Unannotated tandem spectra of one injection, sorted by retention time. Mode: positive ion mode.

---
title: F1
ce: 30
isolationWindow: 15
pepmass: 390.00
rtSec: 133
mz_array: [50.5503,51.9407,52.1665,55.9352,57.0707,58.0657,71.0860,72.9380,84.4729,84.6897,90.9476,100.5532,101.0601,132.3617,149.0234,163.0394,167.0346,226.8940,258.9015,336.8036,358.3752]
intensity_array: [5.5,7.5,5.0,6.5,11.2,8.7,15.1,6.2,6.3,5.6,8.6,7.2,9.9,6.9,100.0,8.4,7.8,20.0,8.3,8.6,7.7]

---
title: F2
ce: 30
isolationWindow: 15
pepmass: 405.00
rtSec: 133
mz_array: [51.9407,58.0346,61.0618,62.0244,69.0707,70.0658,76.3036,82.0105,83.0502,85.0769,95.5652,101.0600,107.0495,107.2118,107.8291,115.4799,123.1367,163.0389,208.8837,226.8942,308.8092,310.0875,336.8023,405.1257]
intensity_array: [79.1,38.6,45.7,40.5,58.3,49.0,44.1,45.0,41.8,45.8,45.9,89.6,48.7,42.0,41.5,42.9,38.2,85.4,53.0,100.0,50.2,53.5,70.9,48.9]

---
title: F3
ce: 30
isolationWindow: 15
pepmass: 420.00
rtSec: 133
mz_array: [50.8160,57.0706,58.9610,62.6166,65.7488,67.0400,70.0658,71.0862,83.9586,85.1015,93.7738,101.0599,102.5110,110.0553,127.1484,136.8039,149.0234,150.0267,160.4923,163.0388,208.8836,219.8801,226.8915,235.9628,274.2474,293.1758,311.9926,390.8485]
intensity_array: [5.1,54.6,6.2,6.1,6.3,5.9,7.8,95.4,6.3,53.5,5.9,16.0,7.4,6.3,18.7,6.3,100.0,9.4,7.5,13.4,7.2,7.1,7.3,7.0,6.3,7.5,6.9,6.9]

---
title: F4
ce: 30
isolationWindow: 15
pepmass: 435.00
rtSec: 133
mz_array: [71.2888,74.3294,85.0733,98.0532,101.0598,108.2079,108.6466,116.9624,152.6958,163.0391,176.9836,177.2787,184.1508,190.2648,199.2431,219.8756,243.2397,395.8238]
intensity_array: [32.0,29.6,36.2,29.2,68.6,34.0,34.3,35.1,33.3,100.0,54.9,37.7,41.7,33.3,36.4,34.7,43.0,41.0]

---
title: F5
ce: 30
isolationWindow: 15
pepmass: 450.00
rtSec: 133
mz_array: [50.8278,57.0705,71.0860,84.9602,85.1017,106.5027,117.4744,135.0439,145.0286,149.0228,163.0388,164.0416,252.9794,271.0593,354.8128,355.8217,409.0209,410.0269,428.1325,439.9610,442.1429,445.1611]
intensity_array: [4.2,4.7,5.7,4.5,4.9,4.4,4.2,14.0,12.2,25.9,100.0,6.0,9.0,6.5,5.2,5.1,20.1,5.1,11.2,5.4,5.0,6.2]

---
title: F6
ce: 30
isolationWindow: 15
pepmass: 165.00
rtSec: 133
mz_array: [55.9352,56.9430,61.0114,71.9299,72.9377,84.9602,89.0715,90.9481,97.0079,102.9484,102.9705,104.9636,105.9350,108.9585,116.9664,119.9511,120.9808,122.9740,123.9454,125.9611,130.9817,132.9585,135.0439,136.9531,139.0349,141.0156,144.9972,145.0282,150.9688,155.0305,157.0099,158.0168,158.9909,159.0135,163.0389,165.1021]
intensity_array: [30.6,16.7,31.6,10.5,38.7,100.0,11.4,50.9,11.2,12.5,24.5,22.1,23.3,20.4,43.5,11.1,13.0,21.8,41.7,10.5,49.6,40.6,32.4,12.8,10.4,10.7,30.5,16.2,21.2,17.1,62.2,17.1,21.6,61.4,53.7,12.5]

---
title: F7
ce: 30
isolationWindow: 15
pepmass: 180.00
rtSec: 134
mz_array: [51.9408,55.9352,56.9429,58.0658,61.0114,67.9356,72.9377,79.0218,83.9303,84.9601,86.0605,89.9404,90.9481,102.9484,107.9507,108.9584,116.9663,119.9509,125.9610,130.9818,132.9588,133.9592,134.9560,136.9527,148.9553,150.9510,152.9665,158.9910,159.0134,163.9769,168.9615,171.0261,173.0055,174.9847,177.9562,179.0328]
intensity_array: [13.9,14.1,7.9,13.3,34.2,9.1,27.2,50.3,8.1,10.4,20.9,10.2,30.6,12.0,9.9,9.7,12.8,15.9,14.1,11.3,23.4,10.9,58.3,11.6,8.0,100.0,60.4,10.6,30.8,16.6,55.6,7.9,29.7,9.4,14.2,9.4]

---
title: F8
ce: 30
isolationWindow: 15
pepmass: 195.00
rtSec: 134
mz_array: [51.9407,55.9352,58.0659,59.0738,61.0114,72.9377,74.0970,84.9603,86.0606,89.0601,90.9482,100.0760,108.9589,132.9584,134.9563,135.0439,145.9668,150.9509,152.9665,157.0110,159.0135,163.9768,166.9949,168.9744,171.0244,173.0047,174.9845,177.9563,184.9698,185.0063,186.9358,187.0200,189.0011,194.1175,194.9901,195.1226]
intensity_array: [26.0,50.0,69.0,22.6,34.3,47.0,49.8,39.6,22.1,77.1,72.8,20.2,23.6,42.2,40.4,68.5,21.4,56.0,37.3,49.2,23.8,41.5,23.5,33.2,20.7,36.9,31.0,68.7,47.2,61.8,56.7,71.7,38.0,100.0,27.4,22.6]

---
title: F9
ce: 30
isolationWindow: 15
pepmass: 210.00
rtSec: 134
mz_array: [51.9407,55.9352,61.0114,62.0192,71.0498,71.9300,72.9378,86.0606,90.9482,95.0495,105.9172,108.9585,113.0965,134.9560,141.0003,150.9509,152.9666,157.0102,158.0269,165.9381,168.9613,178.9458,179.0000,180.1384,180.9609,183.9484,186.9345,188.9997,192.9620,196.9341,196.9572,198.9687,201.9225,202.9641,203.0166,209.1647]
intensity_array: [19.1,38.6,51.7,27.5,13.3,17.3,47.3,14.7,57.5,18.1,14.8,20.3,16.8,25.3,38.9,40.2,25.3,52.6,26.4,15.3,27.3,14.7,15.5,13.0,30.4,14.7,13.7,14.2,18.9,13.7,25.0,100.0,15.0,26.9,35.3,63.1]

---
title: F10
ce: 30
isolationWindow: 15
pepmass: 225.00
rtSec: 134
mz_array: [53.0394,55.9352,57.0706,58.0659,61.0114,72.9378,79.0547,84.9602,86.0605,90.9482,91.0546,93.0703,95.0496,100.1125,101.0599,119.0495,121.0649,130.9816,141.0002,144.9976,154.1228,159.0134,160.0756,165.0546,184.1331,185.1363,192.9107,192.9622,196.9333,198.9685,216.9793,219.0465,222.1124,224.1278,224.9273,225.1295]
intensity_array: [7.3,10.5,7.3,27.5,8.5,11.5,13.3,21.3,42.5,13.4,11.9,34.2,21.4,9.4,12.7,13.8,15.3,7.8,19.0,7.5,11.3,20.0,21.3,24.1,100.0,9.5,7.5,23.7,11.4,10.2,7.7,13.0,16.6,61.8,36.2,10.0]

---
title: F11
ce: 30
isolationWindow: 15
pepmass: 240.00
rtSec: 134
mz_array: [51.9407,55.9351,57.0707,58.0659,67.9354,72.9377,81.0705,84.9603,86.0605,89.0602,90.9481,100.0761,108.9584,116.9635,133.0853,134.9737,176.9836,180.8880,180.9840,184.1331,186.9276,197.8913,198.8544,202.1435,202.9120,208.8829,215.9019,216.8654,218.8682,220.8855,220.9225,224.8985,224.9271,226.8935,236.8782,240.1706]
intensity_array: [11.8,16.2,7.2,25.6,7.1,27.5,6.9,19.8,18.1,21.1,21.3,6.9,8.2,15.3,9.6,28.1,11.2,11.4,14.3,37.5,12.8,8.0,7.8,36.1,10.6,41.7,10.3,6.9,15.9,12.0,14.8,13.1,31.2,100.0,17.8,9.8]

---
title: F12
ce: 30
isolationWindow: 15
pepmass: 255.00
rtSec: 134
mz_array: [51.9407,55.9352,61.0113,71.0498,72.9379,82.0656,85.0765,86.0606,90.9482,96.0813,101.0600,113.0963,134.9562,150.9511,152.9667,168.1382,168.9616,178.9459,184.1332,185.1367,196.9563,198.9693,208.8836,209.1646,216.1594,216.9794,217.1626,218.8686,220.8848,223.1801,224.9270,227.1748,236.8781,248.9676,254.1862,255.1919]
intensity_array: [17.3,15.7,10.0,16.8,15.7,11.9,13.1,35.7,15.9,9.9,29.5,45.8,17.3,26.8,18.4,10.4,16.0,30.6,82.2,9.8,49.3,12.7,13.8,14.2,73.6,12.5,10.3,24.0,12.6,10.1,11.0,16.0,10.7,10.1,100.0,14.8]

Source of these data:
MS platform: Thermo Q Exactive Orbitrap
Run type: standard
Material: small molecule standard mixes
Method: positive ion mode, C18 reversed phase
Sample: sample source: standards (STD); pulldowngroup: standards; chromatography: Reversed phase; Thermo Hypersil GOLD aQ C18 (100 x 2.1mm,1.9um)
Project: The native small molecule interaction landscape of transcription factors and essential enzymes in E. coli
